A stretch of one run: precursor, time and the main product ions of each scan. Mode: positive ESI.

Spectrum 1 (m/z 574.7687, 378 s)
Mz 127.0372 Int 115
Mz 279.0342 Int 203
Mz 335.0234 Int 120
Mz 425.0945 Int 167
Mz 481.0862 Int 456
Mz 482.0911 Int 125
Mz 554.2623 Int 192
Mz 563.2589 Int 1000
Mz 563.7625 Int 765
Mz 564.2678 Int 292

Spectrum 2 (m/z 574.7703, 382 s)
Mz 127.0387 Int 125
Mz 215.1771 Int 79
Mz 237.0270 Int 72
Mz 279.0366 Int 127
Mz 481.0835 Int 242
Mz 554.2542 Int 90
Mz 563.2631 Int 1000
Mz 563.7670 Int 402
Mz 564.2586 Int 170
Mz 565.2556 Int 84

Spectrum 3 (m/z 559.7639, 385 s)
Mz 175.1504 Int 95
Mz 305.0186 Int 107
Mz 323.0222 Int 91
Mz 451.0735 Int 206
Mz 539.2575 Int 75
Mz 539.7603 Int 82
Mz 548.2570 Int 1000
Mz 548.7566 Int 454
Mz 549.2572 Int 185
Mz 559.7612 Int 85

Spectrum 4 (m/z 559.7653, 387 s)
Mz 127.0382 Int 176
Mz 451.0686 Int 175
Mz 539.2562 Int 114
Mz 539.7687 Int 100
Mz 548.2579 Int 1000
Mz 548.7573 Int 385
Mz 549.2615 Int 108
Mz 549.7733 Int 95
Mz 550.2438 Int 86
Mz 557.2585 Int 82

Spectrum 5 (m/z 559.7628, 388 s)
Mz 85.0279 Int 91
Mz 127.0397 Int 134
Mz 305.0217 Int 181
Mz 451.0674 Int 235
Mz 506.2504 Int 85
Mz 539.7510 Int 109
Mz 548.2567 Int 1000
Mz 548.7594 Int 346
Mz 549.2494 Int 127
Mz 549.7556 Int 173

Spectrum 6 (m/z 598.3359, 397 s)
Mz 162.0533 Int 750
Mz 163.0574 Int 82
Mz 190.0466 Int 194
Mz 208.0590 Int 1000
Mz 209.0613 Int 105
Mz 355.2612 Int 421
Mz 356.2692 Int 88
Mz 562.3176 Int 84
Mz 575.3314 Int 102
Mz 580.3335 Int 99

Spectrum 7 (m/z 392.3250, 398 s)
Mz 247.0236 Int 36
Mz 258.1098 Int 35
Mz 319.3093 Int 445
Mz 320.3124 Int 50
Mz 346.3152 Int 93
Mz 348.3342 Int 46
Mz 355.2585 Int 84
Mz 357.2638 Int 35
Mz 373.2711 Int 70
Mz 392.3276 Int 1000

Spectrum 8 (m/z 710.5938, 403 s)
Mz 255.1268 Int 33
Mz 282.2748 Int 91
Mz 300.2881 Int 118
Mz 305.2097 Int 23
Mz 318.2991 Int 1000
Mz 319.3012 Int 124
Mz 320.3018 Int 31
Mz 449.2609 Int 20
Mz 467.2611 Int 19
Mz 658.3805 Int 19

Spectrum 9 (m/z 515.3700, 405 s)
Mz 124.0377 Int 650
Mz 184.0701 Int 1000
Mz 413.2416 Int 471
Mz 431.2462 Int 491
Mz 449.2651 Int 509
Mz 467.2631 Int 415
Mz 479.3569 Int 301
Mz 497.3669 Int 301
Mz 513.3392 Int 298
Mz 515.3707 Int 502

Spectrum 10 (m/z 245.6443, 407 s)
Mz 93.0704 Int 131
Mz 130.1638 Int 199
Mz 162.0841 Int 141
Mz 183.0908 Int 136
Mz 202.1655 Int 115
Mz 207.1197 Int 152
Mz 211.1424 Int 204
Mz 225.1274 Int 272
Mz 234.1369 Int 1000
Mz 243.1373 Int 131

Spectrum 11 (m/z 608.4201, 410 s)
Mz 357.2769 Int 622
Mz 358.2812 Int 231
Mz 413.2368 Int 154
Mz 431.2445 Int 267
Mz 449.2556 Int 252
Mz 450.2628 Int 93
Mz 467.2654 Int 160
Mz 599.4183 Int 77
Mz 599.9076 Int 75
Mz 608.4207 Int 1000

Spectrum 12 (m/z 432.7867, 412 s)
Mz 357.2773 Int 1000
Mz 358.2833 Int 197
Mz 403.2719 Int 319
Mz 412.2717 Int 783
Mz 412.7747 Int 290
Mz 413.2350 Int 392
Mz 414.2359 Int 233
Mz 421.2781 Int 787
Mz 421.7791 Int 324
Mz 431.2464 Int 758

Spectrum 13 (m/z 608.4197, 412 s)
Mz 357.2773 Int 693
Mz 358.2807 Int 281
Mz 395.2202 Int 108
Mz 413.2311 Int 216
Mz 431.2437 Int 277
Mz 432.2459 Int 133
Mz 449.2562 Int 557
Mz 450.2576 Int 86
Mz 467.2692 Int 159
Mz 608.4195 Int 1000

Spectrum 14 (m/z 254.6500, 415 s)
Mz 109.1010 Int 197
Mz 135.0558 Int 134
Mz 149.1281 Int 169
Mz 154.0670 Int 189
Mz 158.0753 Int 150
Mz 177.0860 Int 339
Mz 225.1314 Int 929
Mz 233.1254 Int 240
Mz 234.1370 Int 1000
Mz 246.1420 Int 264

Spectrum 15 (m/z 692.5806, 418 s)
Mz 211.1992 Int 24
Mz 252.2652 Int 62
Mz 253.2621 Int 13
Mz 264.2687 Int 61
Mz 282.2775 Int 1000
Mz 283.2796 Int 202
Mz 300.2884 Int 841
Mz 301.2919 Int 145
Mz 302.2945 Int 17
Mz 357.2733 Int 14

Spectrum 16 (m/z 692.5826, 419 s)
Mz 252.2681 Int 67
Mz 264.2680 Int 32
Mz 265.2691 Int 18
Mz 282.2774 Int 1000
Mz 283.2815 Int 167
Mz 284.2852 Int 22
Mz 300.2876 Int 771
Mz 301.2900 Int 194
Mz 302.2949 Int 17
Mz 357.2755 Int 12

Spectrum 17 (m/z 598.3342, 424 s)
Mz 192.0603 Int 187
Mz 243.0257 Int 162
Mz 264.2687 Int 168
Mz 265.2690 Int 187
Mz 283.2809 Int 209
Mz 286.0676 Int 958
Mz 337.2701 Int 306
Mz 531.3397 Int 171
Mz 596.4337 Int 215
Mz 598.3297 Int 1000

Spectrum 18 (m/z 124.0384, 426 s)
Mz 99.9507 Int 23
Mz 124.0388 Int 1000

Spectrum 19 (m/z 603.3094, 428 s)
Mz 127.0359 Int 194
Mz 173.0195 Int 184
Mz 207.0048 Int 584
Mz 214.0471 Int 300
Mz 243.0247 Int 269
Mz 281.0404 Int 203
Mz 317.0601 Int 1000
Mz 511.2580 Int 300
Mz 527.7707 Int 169
Mz 595.3507 Int 156

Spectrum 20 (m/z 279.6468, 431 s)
Mz 86.0991 Int 1000
Mz 104.1054 Int 444
Mz 105.0034 Int 467
Mz 125.0003 Int 522
Mz 136.9299 Int 556
Mz 181.0248 Int 511
Mz 184.0716 Int 978
Mz 240.0962 Int 978
Mz 249.9992 Int 433
Mz 252.2724 Int 511

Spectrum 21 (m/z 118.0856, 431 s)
Mz 117.0270 Int 117
Mz 117.0737 Int 71
Mz 117.9574 Int 56
Mz 118.0862 Int 1000

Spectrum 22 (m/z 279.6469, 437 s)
Mz 86.0984 Int 506
Mz 95.0844 Int 247
Mz 104.1104 Int 425
Mz 136.9324 Int 510
Mz 139.0307 Int 267
Mz 149.0087 Int 251
Mz 154.9432 Int 308
Mz 180.9570 Int 312
Mz 184.0703 Int 1000
Mz 216.9769 Int 251

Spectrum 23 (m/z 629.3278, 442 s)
Mz 98.9845 Int 100
Mz 127.0375 Int 75
Mz 173.0189 Int 78
Mz 183.0070 Int 69
Mz 207.0038 Int 292
Mz 243.0254 Int 119
Mz 281.0381 Int 129
Mz 317.0617 Int 1000
Mz 318.0626 Int 92
Mz 537.2872 Int 193

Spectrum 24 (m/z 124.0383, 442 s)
Mz 88.0249 Int 84
Mz 124.0392 Int 1000

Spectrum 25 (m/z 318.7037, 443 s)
Mz 231.1290 Int 201
Mz 239.1556 Int 320
Mz 248.1567 Int 581
Mz 283.1493 Int 229
Mz 290.1906 Int 215
Mz 295.1595 Int 218
Mz 307.1982 Int 909
Mz 307.6962 Int 1000
Mz 316.2033 Int 334
Mz 316.7039 Int 208

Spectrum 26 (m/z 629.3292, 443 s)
Mz 98.9845 Int 171
Mz 109.0275 Int 175
Mz 127.0362 Int 151
Mz 173.0208 Int 125
Mz 207.0033 Int 386
Mz 243.0236 Int 193
Mz 281.0437 Int 197
Mz 317.0624 Int 1000
Mz 537.2787 Int 274
Mz 627.3718 Int 131

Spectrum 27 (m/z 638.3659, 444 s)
Mz 76.0764 Int 80
Mz 300.0820 Int 605
Mz 301.0870 Int 39
Mz 304.2982 Int 66
Mz 344.3117 Int 31
Mz 348.0827 Int 27
Mz 589.3051 Int 22
Mz 620.3486 Int 26
Mz 635.4188 Int 28
Mz 638.3651 Int 1000

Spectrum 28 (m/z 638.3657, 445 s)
Mz 76.0765 Int 43
Mz 184.0692 Int 42
Mz 300.0814 Int 499
Mz 301.0882 Int 26
Mz 304.3004 Int 28
Mz 305.3053 Int 38
Mz 344.3209 Int 41
Mz 620.3504 Int 26
Mz 636.3817 Int 27
Mz 638.3667 Int 1000

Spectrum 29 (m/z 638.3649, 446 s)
Mz 76.0773 Int 64
Mz 86.0962 Int 37
Mz 300.0807 Int 460
Mz 301.0884 Int 56
Mz 313.2675 Int 58
Mz 344.3156 Int 65
Mz 497.3345 Int 45
Mz 546.3099 Int 38
Mz 577.3321 Int 42
Mz 638.3666 Int 1000

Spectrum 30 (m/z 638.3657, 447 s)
Mz 76.0759 Int 67
Mz 129.1042 Int 81
Mz 147.1112 Int 68
Mz 300.0817 Int 579
Mz 300.2892 Int 92
Mz 301.0834 Int 99
Mz 304.2962 Int 167
Mz 313.2725 Int 115
Mz 344.3124 Int 92
Mz 638.3680 Int 1000

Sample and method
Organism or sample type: Mus musculus
Acquired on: maXis
Preparation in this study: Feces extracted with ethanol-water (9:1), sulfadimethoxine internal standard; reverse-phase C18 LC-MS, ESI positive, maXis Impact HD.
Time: 6 months
Extract: ethanol-water (9:1)
Material: feces
Treatment: normal chow diet
Strain: C57Bl/6
Antibiotics: none
Method: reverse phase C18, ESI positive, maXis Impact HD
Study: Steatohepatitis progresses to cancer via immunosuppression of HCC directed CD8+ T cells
